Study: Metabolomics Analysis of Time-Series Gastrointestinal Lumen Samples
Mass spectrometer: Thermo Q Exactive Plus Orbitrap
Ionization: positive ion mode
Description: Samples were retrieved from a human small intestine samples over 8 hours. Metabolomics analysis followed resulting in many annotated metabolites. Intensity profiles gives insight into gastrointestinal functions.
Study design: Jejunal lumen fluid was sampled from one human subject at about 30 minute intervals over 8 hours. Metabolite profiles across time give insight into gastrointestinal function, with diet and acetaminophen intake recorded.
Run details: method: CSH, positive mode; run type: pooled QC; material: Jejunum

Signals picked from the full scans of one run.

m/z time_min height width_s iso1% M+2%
232.192 0.50 2.0e5 2 - -
161.133 0.50 1.6e5 3 - -
164.137 0.50 1.4e5 2 - -
191.144 0.50 1.3e5 3 - -
214.101 0.51 8.2e5 23 - -
504.273 0.51 6.4e5 2 - -
242.155 0.51 5.9e5 2 - -
337.254 0.51 5.5e5 1 - -
384.276 0.51 5.2e5 6 - -
334.187 0.51 4.2e5 2 - -
120.834 0.51 4.2e5 1 - -
567.439 0.51 4.1e5 2 - -
381.313 0.51 4.0e5 2 - -
497.361 0.51 3.7e5 2 - -
120.836 0.51 2.9e5 1 - -
539.408 0.51 2.7e5 1 - -
348.276 0.51 4.2e5 1 - -
553.424 0.51 3.9e5 2 - -
273.125 0.51 3.1e5 2 - -
308.208 0.51 3.1e5 3 - -
123.081 0.51 2.4e5 8 - -
401.340 0.51 2.4e5 2 - -
179.144 0.51 2.4e5 3 - -
201.113 0.51 2.2e5 3 - -
171.150 0.52 5.6e5 3 - -
259.239 0.52 3.9e5 3 - -
572.253 0.52 2.6e5 2 - -
376.307 0.52 2.5e5 1 - -
195.139 0.52 2.4e5 3 - -
377.282 0.52 2.3e5 2 - -
278.161 0.52 1.5e5 1 - -
510.283 0.53 5.1e5 3 33 -
425.339 0.53 4.0e5 2 - -
264.233 0.53 3.9e5 1 - -
277.130 0.53 3.4e5 2 - -
336.203 0.53 3.1e5 2 - -
350.219 0.53 2.6e5 2 - -
465.333 0.53 2.5e5 2 - -
219.175 0.53 2.2e5 2 - -
291.197 0.53 1.9e5 2 - -
213.149 0.53 1.2e5 3 - -
240.197 0.54 6.2e5 2 14 -
258.208 0.54 4.5e5 2 - -
470.290 0.54 4.4e5 2 - -
493.366 0.54 3.5e5 2 - -
303.266 0.54 3.1e5 1 - -
354.265 0.54 2.8e5 2 - -
225.197 0.54 2.5e5 2 - -
341.159 0.54 2.5e5 2 - -
398.291 0.54 2.0e5 4 - -
242.122 0.54 1.7e5 7 - -
330.229 0.54 1.3e5 2 - -
178.123 0.54 4.3e5 3 - -
340.232 0.54 2.4e5 2 - -
214.071 0.54 1.8e5 5 - -
223.170 0.54 1.6e5 4 - -
316.250 0.55 6.9e5 2 17 -
193.160 0.55 4.5e5 3 14 -
395.292 0.55 4.5e5 2 22 -
211.170 0.55 3.9e5 3 - -
175.149 0.55 3.9e5 3 - -
481.300 0.55 3.2e5 2 - -
144.983 0.55 3.1e5 9 - -
386.292 0.55 2.6e5 4 - -
417.274 0.55 2.4e5 2 41 -
315.302 0.55 1.5e5 2 - -
362.255 0.55 1.4e5 2 - -
436.344 0.55 1.3e5 5 24 -
272.234 0.55 1.2e5 2 - -
484.311 0.56 7.9e5 1 - -
207.143 0.56 4.1e5 2 - -
239.129 0.56 3.8e5 2 - -
163.076 0.56 3.5e5 2 - -
261.111 0.56 3.3e5 2 - -
284.187 0.56 3.0e5 2 - -
401.279 0.57 8.9e5 2 27 -
292.177 0.57 3.8e5 2 - -
439.355 0.57 3.4e5 2 32 -
320.208 0.57 2.9e5 2 - -
288.923 0.57 2.1e5 3 - -
412.308 0.57 1.8e5 2 - -
215.128 0.57 1.3e5 2 - -
214.032 0.58 4.8e5 17 7 -
258.244 0.58 3.7e5 2 - -
345.205 0.58 3.3e5 2 - -
214.152 0.58 1.9e5 2 - -
220.935 0.58 1.7e5 3 - -
380.266 0.58 1.7e5 2 - -
258.099 0.58 1.6e5 8 - -
361.286 0.58 4.1e5 3 33 -
460.271 0.58 3.5e5 2 - -
465.335 0.58 2.0e5 3 - -
489.305 0.58 2.0e5 3 - -
186.223 0.58 1.6e5 2 - -
392.290 0.58 1.3e5 7 - -
383.328 0.59 8.4e5 2 - -
214.081 0.59 8.4e5 8 - -
431.220 0.59 8.0e5 2 33 -
317.281 0.59 5.9e5 2 - -
305.212 0.59 5.8e5 2 - -
474.288 0.59 5.4e5 2 - -
409.164 0.59 5.1e5 3 - -
340.250 0.59 5.0e5 4 - -
267.124 0.59 4.7e5 2 - -
546.343 0.59 3.9e5 3 - -
330.265 0.59 3.9e5 2 - -
445.235 0.59 3.9e5 2 - -
366.266 0.59 2.8e5 2 - -
506.332 0.59 2.4e5 2 - -
309.207 0.59 1.5e5 3 - -
382.260 0.59 1.4e5 4 - -
287.202 0.59 1.4e5 3 - -
537.428 0.60 6.8e5 4 - -
828.613 0.60 6.6e5 2 - -
449.339 0.60 5.5e5 2 - -
236.169 0.60 5.4e5 5 - -
1348.958 0.60 5.1e5 1 - -
214.147 0.60 4.9e5 15 - -
918.613 0.60 4.6e5 3 137 -
929.603 0.60 4.1e5 2 104 -
224.906 0.60 3.5e5 3 - -
1143.773 0.60 3.2e5 1 - -
201.165 0.60 2.9e5 1 - -
321.259 0.60 2.7e5 2 - -
635.375 0.60 2.1e5 2 - -
192.139 0.60 6.2e5 2 - -
348.203 0.60 5.5e5 2 - -
551.444 0.60 5.5e5 4 - -
925.634 0.60 3.7e5 3 - -
123.846 0.60 1.3e5 3 - -
159.027 0.60 1.3e5 11 - -
493.364 0.61 6.4e5 3 - -
214.106 0.61 3.1e5 32 - -
506.350 0.61 3.1e5 3 - -
319.192 0.61 2.4e5 1 - -
307.228 0.61 2.3e5 2 - -
625.323 0.61 2.0e5 2 - -
332.208 0.62 5.9e5 2 - -
287.150 0.62 3.3e5 2 - -
959.569 0.62 2.8e5 4 56 -
253.181 0.62 2.3e5 3 - -
243.208 0.62 2.2e5 2 - -
228.106 0.62 1.7e5 2 - -
346.260 0.62 1.6e5 4 - -
242.212 0.62 1.3e5 5 - -
624.246 0.62 1.2e5 3 - -
219.139 0.63 2.2e5 2 - -
937.588 0.63 8.5e5 2 67 24
414.290 0.63 5.6e5 3 - -
381.313 0.63 5.2e5 2 - -
488.271 0.63 4.9e5 3 32 -
944.697 0.63 4.7e5 2 - -
214.036 0.63 4.3e5 4 - -
523.413 0.63 3.2e5 3 - -
230.401 0.63 2.9e5 3 - -
198.178 0.63 2.6e5 8 - -
478.249 0.63 2.0e5 2 - -
296.260 0.63 2.0e5 6 - -
230.408 0.63 1.8e5 3 - -
237.186 0.63 1.6e5 3 - -
327.009 0.64 8.3e5 2 - -
329.006 0.64 7.9e5 2 - -
943.604 0.64 6.9e5 4 65 28
331.003 0.64 2.3e5 2 - -
255.196 0.64 2.1e5 2 - -
214.070 0.64 1.9e5 5 - -
484.365 0.65 8.7e5 2 24 -
494.287 0.65 6.4e5 4 - -
583.257 0.65 6.0e5 3 39 -
372.067 0.65 4.7e5 2 - -
374.065 0.65 3.9e5 2 - -
556.259 0.65 3.5e5 5 26 -
409.258 0.65 3.2e5 3 - -
404.302 0.65 2.5e5 2 - -
323.223 0.65 2.4e5 3 - -
525.392 0.65 2.8e5 3 - -
555.316 0.65 2.2e5 2 - -
286.145 0.65 2.0e5 2 - -
199.182 0.65 1.2e5 4 - -
410.292 0.66 6.0e5 3 21 -
358.296 0.66 1.8e5 2 - -
272.260 0.66 1.7e5 2 - -
356.244 0.66 1.4e5 1 - -
392.280 0.67 7.6e5 2 23 -
125.987 0.67 2.0e5 3 - -
437.375 0.67 1.7e5 2 - -
385.344 0.67 1.6e5 2 - -
508.365 0.68 4.3e5 2 34 -
442.318 0.68 3.9e5 2 - -
419.242 0.68 3.8e5 2 - -
472.344 0.68 1.5e5 2 - -
364.234 0.68 1.3e5 3 - -
460.271 0.69 4.0e5 2 26 -
415.213 0.69 1.6e5 3 18 -
343.133 0.69 1.2e5 2 - -
465.305 0.69 2.2e5 2 - -
415.318 0.69 1.9e5 3 - -
172.170 0.69 1.9e5 2 - -
257.223 0.70 8.3e5 2 - -
318.302 0.70 2.2e5 2 - -
249.207 0.70 1.6e5 2 - -
484.365 0.71 8.3e5 2 32 -
135.102 0.71 5.8e5 4 - -
301.286 0.71 4.6e5 2 17 -
437.375 0.71 2.1e5 2 25 -
256.228 0.71 2.0e5 4 - -
196.179 0.71 1.3e5 4 - -
209.155 0.72 5.6e5 2 - -
583.257 0.72 2.3e5 2 - -
242.285 0.72 2.1e5 2 - -
309.227 0.72 1.8e5 1 - -
534.321 0.72 1.7e5 3 32 -
167.013 0.72 1.4e5 8 - -
152.948 0.72 1.2e5 5 - -
363.263 0.72 7.8e5 1 26 -
414.371 0.72 6.4e5 1 - -
216.196 0.72 6.1e5 2 - -
385.319 0.72 3.9e5 1 - -
384.291 0.72 3.1e5 1 - -
213.186 0.72 1.4e5 2 - -
269.166 0.73 5.1e5 2 - -
509.397 0.73 1.8e5 2 - -
125.987 0.74 2.4e5 4 - -
376.177 0.74 2.0e5 2 - -
361.344 0.74 1.7e5 3 - -
226.952 0.74 1.4e5 6 - -
360.182 0.75 7.7e5 2 25 -
149.060 0.75 5.8e5 2 - -
227.201 0.75 5.3e5 2 - -
337.106 0.75 3.0e5 2 - -
315.124 0.75 2.0e5 2 - -
338.269 0.75 1.5e5 2 - -
285.255 0.75 1.4e5 2 - -
288.291 0.76 7.5e5 2 - -
237.186 0.76 7.2e5 2 - -
330.265 0.76 6.7e5 2 19 -
272.259 0.76 5.7e5 2 - -
295.228 0.76 5.1e5 2 - -
492.311 0.76 4.5e5 2 - -
335.221 0.76 4.3e5 2 - -
297.244 0.76 3.5e5 2 - -
414.324 0.76 3.2e5 2 - -
357.149 0.76 3.2e5 2 - -
352.286 0.76 2.8e5 2 - -
282.244 0.76 2.7e5 3 - -
219.175 0.76 2.5e5 3 - -
279.233 0.76 2.0e5 2 - -
381.265 0.76 1.9e5 1 - -
568.327 0.76 1.9e5 2 - -
270.208 0.76 1.8e5 2 - -
374.292 0.76 1.4e5 2 - -
341.234 0.76 1.3e5 2 - -
289.217 0.76 1.3e5 1 - -
386.292 0.76 1.3e5 2 - -
307.228 0.76 1.3e5 2 - -
353.270 0.76 6.5e5 1 - -
316.286 0.76 5.9e5 2 - -
298.275 0.76 5.9e5 2 15 -
337.237 0.76 4.2e5 2 16 -
280.265 0.76 3.0e5 2 - -
350.256 0.76 2.9e5 3 - -
293.211 0.76 2.9e5 2 - -
209.191 0.76 2.7e5 2 - -
288.255 0.76 2.7e5 2 - -
302.142 0.76 2.6e5 2 - -
438.323 0.76 2.0e5 1 - -
343.333 0.76 1.6e5 3 - -
186.186 0.76 1.4e5 3 - -
302.307 0.77 1.4e5 3 - -
214.030 0.78 3.7e5 4 14 -
213.229 0.78 1.4e5 2 - -
214.957 0.78 1.2e5 2 - -
135.102 0.79 5.6e5 5 - -
288.923 0.79 4.3e5 17 - -
278.894 0.79 1.8e5 16 - -
125.987 0.80 2.2e5 2 - -
214.071 0.80 2.1e5 26 - -
196.181 0.80 1.6e5 13 - -
214.113 0.80 1.5e5 6 - -
214.064 0.80 1.2e5 6 - -
198.197 0.80 1.2e5 28 - -
220.935 0.81 2.9e5 18 - -
356.911 0.81 1.8e5 17 - -
478.295 0.82 1.4e5 4 - -
412.308 0.84 2.3e5 4 - -
288.291 0.84 1.5e5 3 - -
360.312 0.85 2.8e5 4 - -
332.281 0.85 2.0e5 3 12 -
699.359 0.85 1.6e5 4 39 -
694.404 0.86 4.8e5 4 32 15
353.270 0.86 1.4e5 4 - -
135.102 0.87 5.7e5 3 - -
139.124 0.87 5.2e5 24 - -
376.307 0.87 2.1e5 4 16 -
434.328 0.87 1.3e5 3 33 -
198.179 0.88 1.9e5 4 - -
416.318 0.88 1.4e5 3 17 -
298.275 0.89 4.0e5 5 22 -
327.080 0.89 1.4e5 3 - -
372.137 0.89 1.4e5 3 - -
135.102 0.92 6.4e5 3 - -
307.228 0.92 2.5e5 7 26 -
325.239 0.92 3.3e5 6 20 -
396.312 0.92 2.9e5 5 28 -
196.162 0.92 1.4e5 24 - -
214.081 0.93 7.5e5 43 - -
352.286 0.93 2.2e5 5 23 -
490.293 0.93 1.8e5 4 29 -
414.323 0.93 1.6e5 7 21 -
540.308 0.93 1.4e5 5 18 -
289.217 0.93 1.2e5 4 - -
214.148 0.94 4.7e5 25 - -
141.139 0.96 1.3e5 49 - -
356.281 0.97 1.3e5 6 - -
219.196 0.98 3.0e5 3 - -
142.004 0.98 2.9e5 6 - -
198.179 0.98 2.1e5 4 - -
236.223 0.98 1.9e5 4 - -
196.160 0.98 1.4e5 24 - -
125.987 0.99 2.3e5 39 - -
336.239 0.99 1.5e5 3 - -
226.952 0.99 1.9e5 16 - -
371.164 0.99 1.7e5 5 - -
316.286 0.99 1.3e5 5 - -
135.102 1.01 6.5e5 11 - -
294.208 1.01 1.5e5 3 - -
196.181 1.03 1.5e5 11 - -
241.217 1.03 1.5e5 4 - -
310.275 1.03 1.6e5 4 - -
584.297 1.03 1.4e5 2 - -
265.218 1.04 3.7e5 3 20 -
214.036 1.04 3.7e5 5 - -
423.379 1.04 3.2e5 5 - -
480.311 1.04 1.4e5 6 - -
372.312 1.05 8.9e5 4 20 -
422.328 1.05 3.7e5 5 35 -
123.579 1.05 1.9e5 5 - -
315.197 1.05 1.8e5 4 - -
785.328 1.06 1.6e5 4 - -
123.582 1.06 1.3e5 5 - -
267.173 1.06 4.4e5 4 - -
1194.694 1.06 2.8e5 3 54 -
245.228 1.06 2.1e5 3 - -
763.346 1.06 1.8e5 5 68 -
386.328 1.06 1.8e5 4 - -
238.254 1.06 1.7e5 3 - -
759.333 1.06 1.3e5 2 - -
437.350 1.07 6.1e5 4 27 -
724.451 1.07 5.5e5 4 45 -
337.275 1.07 5.3e5 4 25 -
679.392 1.07 3.9e5 4 35 -
717.348 1.07 3.4e5 4 41 -
388.213 1.07 2.8e5 4 24 -
661.383 1.07 2.0e5 3 53 -
358.296 1.07 1.8e5 4 - -
517.338 1.07 1.7e5 2 - -
163.076 1.07 1.6e5 3 - -
136.086 1.07 1.5e5 4 - -
483.330 1.07 1.4e5 3 - -
491.327 1.07 1.3e5 3 - -
1379.760 1.07 1.3e5 2 - -
964.662 1.07 1.2e5 3 - -
174.102 1.07 1.2e5 4 - -
263.238 1.08 6.9e5 4 18 -
1244.711 1.08 3.8e5 3 69 31
214.145 1.08 3.5e5 4 - -
499.329 1.08 2.4e5 4 - -
136.083 1.08 2.3e5 4 - -
769.363 1.08 2.2e5 4 - -
560.382 1.08 1.8e5 3 52 -
243.244 1.08 1.3e5 3 - -
532.350 1.09 5.7e5 4 35 -
1220.709 1.09 5.7e5 2 65 29
184.074 1.09 1.8e5 4 - -
537.306 1.09 8.3e5 3 35 -
130.083 1.09 3.7e5 3 - -
130.086 1.09 2.3e5 3 - -
395.279 1.09 1.9e5 5 - -
558.297 1.09 1.9e5 2 - -
548.346 1.09 1.4e5 4 - -
590.324 1.10 6.7e5 4 31 -
610.312 1.10 2.2e5 2 - -
640.348 1.10 1.8e5 4 56 -
392.302 1.11 2.7e5 3 11 -
224.202 1.11 1.6e5 46 - -
364.271 1.12 1.6e5 3 - -
356.911 1.12 1.2e5 4 - -
331.168 1.13 1.7e5 3 - -
313.145 1.14 6.0e5 3 22 -
611.289 1.14 2.7e5 3 33 -
335.127 1.14 2.6e5 3 13 -
279.233 1.14 1.7e5 4 - -
350.268 1.14 1.4e5 3 - -
125.108 1.14 1.3e5 32 - -
328.286 1.15 5.0e5 4 16 -
353.270 1.15 3.0e5 8 23 -
436.344 1.15 2.0e5 46 - -
467.279 1.15 1.5e5 4 - -
297.205 1.15 1.3e5 3 - -
504.308 1.16 5.0e5 4 28 -
